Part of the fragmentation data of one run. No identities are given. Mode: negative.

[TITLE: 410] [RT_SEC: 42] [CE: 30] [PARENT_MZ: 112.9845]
peak	MZ	Relative
1	78.5077	92
2	109.6874	100

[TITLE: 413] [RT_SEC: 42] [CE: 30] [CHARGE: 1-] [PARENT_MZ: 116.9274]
peak	MZ	Relative
1	73.0283	2
2	99.9246	19
3	116.9275	100

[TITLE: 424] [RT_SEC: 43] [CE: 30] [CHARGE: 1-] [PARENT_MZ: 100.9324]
peak	MZ	Relative
1	73.0280	1
2	93.0447	1
3	97.9214	1
4	100.9324	100

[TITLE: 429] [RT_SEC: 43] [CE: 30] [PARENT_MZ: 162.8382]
peak	MZ	Relative
1	61.9870	24
2	116.9196	1
3	162.8383	100

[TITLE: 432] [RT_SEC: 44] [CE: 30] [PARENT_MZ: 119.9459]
peak	MZ	Relative
1	61.9870	100

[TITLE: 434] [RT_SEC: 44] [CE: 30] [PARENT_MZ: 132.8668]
peak	MZ	Relative
1	61.8765	1
2	65.2604	2
3	71.0126	4
4	115.0025	4
5	132.8669	100

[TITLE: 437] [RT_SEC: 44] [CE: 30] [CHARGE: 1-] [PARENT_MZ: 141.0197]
peak	MZ	Relative
1	65.0131	15
2	114.0086	100
3	141.0194	80

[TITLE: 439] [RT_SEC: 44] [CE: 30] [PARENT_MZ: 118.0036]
peak	MZ	Relative
1	64.0272	1
2	65.9972	9
3	74.0234	2
4	100.9249	3
5	118.0036	100

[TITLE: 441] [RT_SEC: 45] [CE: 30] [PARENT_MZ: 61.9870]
peak	MZ	Relative
1	61.9870	100

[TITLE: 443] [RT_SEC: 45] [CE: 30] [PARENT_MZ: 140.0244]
peak	MZ	Relative
1	99.4824	1
2	126.0041	1
3	140.0245	100

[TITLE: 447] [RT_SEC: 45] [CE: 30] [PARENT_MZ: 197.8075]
peak	MZ	Relative
1	160.8413	37
2	162.8383	95
3	197.8076	100

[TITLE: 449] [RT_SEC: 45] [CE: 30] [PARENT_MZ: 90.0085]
peak	MZ	Relative
1	90.0085	100

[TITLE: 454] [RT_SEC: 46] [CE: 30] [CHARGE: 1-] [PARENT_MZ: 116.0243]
peak	MZ	Relative
1	65.0132	67
2	89.0133	11
3	116.0243	100

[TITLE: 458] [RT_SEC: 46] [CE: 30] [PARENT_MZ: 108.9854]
peak	MZ	Relative
1	81.9744	100
2	108.9854	15

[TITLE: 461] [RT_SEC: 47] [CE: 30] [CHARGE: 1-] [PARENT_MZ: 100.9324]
peak	MZ	Relative
1	73.9689	5
2	100.9324	100

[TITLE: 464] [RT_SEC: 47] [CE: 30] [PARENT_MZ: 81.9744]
peak	MZ	Relative
1	50.0022	1
2	81.9744	100

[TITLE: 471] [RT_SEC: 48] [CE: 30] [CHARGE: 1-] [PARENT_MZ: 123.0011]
peak	MZ	Relative
1	54.0181	6
2	65.0133	73
3	89.0133	100
4	121.0710	5
5	123.0011	72

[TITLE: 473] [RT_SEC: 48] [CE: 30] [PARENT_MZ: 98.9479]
peak	MZ	Relative
1	82.9529	5
2	98.9479	100

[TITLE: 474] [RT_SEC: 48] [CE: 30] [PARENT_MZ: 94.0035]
peak	MZ	Relative
1	50.9083	10
2	84.4626	9
3	94.0036	100

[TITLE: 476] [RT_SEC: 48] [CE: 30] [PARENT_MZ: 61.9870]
peak	MZ	Relative
1	61.9870	100

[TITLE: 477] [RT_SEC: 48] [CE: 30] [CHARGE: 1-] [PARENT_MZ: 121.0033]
peak	MZ	Relative
1	65.9972	100
2	100.6742	26

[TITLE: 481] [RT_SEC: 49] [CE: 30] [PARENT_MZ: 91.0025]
peak	MZ	Relative
1	62.2620	86
2	76.1388	77
3	82.2932	78
4	85.2271	100

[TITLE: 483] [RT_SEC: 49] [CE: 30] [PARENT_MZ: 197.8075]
peak	MZ	Relative
1	160.8413	32
2	162.8383	87
3	197.8075	100

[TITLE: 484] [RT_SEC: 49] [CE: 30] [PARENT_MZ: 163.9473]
peak	MZ	Relative
1	83.9901	100
2	163.9474	8

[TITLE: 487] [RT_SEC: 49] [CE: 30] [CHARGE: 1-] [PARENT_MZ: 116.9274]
peak	MZ	Relative
1	73.0283	1
2	89.0132	2
3	90.0086	9
4	99.9247	16
5	116.9275	100

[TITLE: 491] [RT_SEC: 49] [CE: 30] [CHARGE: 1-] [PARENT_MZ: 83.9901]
peak	MZ	Relative
1	50.0023	40
2	83.9901	100

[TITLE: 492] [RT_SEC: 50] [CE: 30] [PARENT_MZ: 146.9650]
peak	MZ	Relative
1	61.9870	100
2	102.9479	17

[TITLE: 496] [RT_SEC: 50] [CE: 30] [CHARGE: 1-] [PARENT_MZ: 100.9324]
peak	MZ	Relative
1	83.9303	1
2	100.9324	100

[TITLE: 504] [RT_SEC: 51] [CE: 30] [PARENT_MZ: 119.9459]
peak	MZ	Relative
1	61.9870	100

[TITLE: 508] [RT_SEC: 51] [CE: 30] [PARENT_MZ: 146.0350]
peak	MZ	Relative
1	65.0131	16
2	74.9634	7
3	119.0242	25
4	146.0348	100

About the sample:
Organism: Arabidopsis thaliana
Acquired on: Thermo Q Exactive HF hybrid Orbitrap
Sample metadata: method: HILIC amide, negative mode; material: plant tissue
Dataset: Arabidopsis Nit1 knockout metabolomics
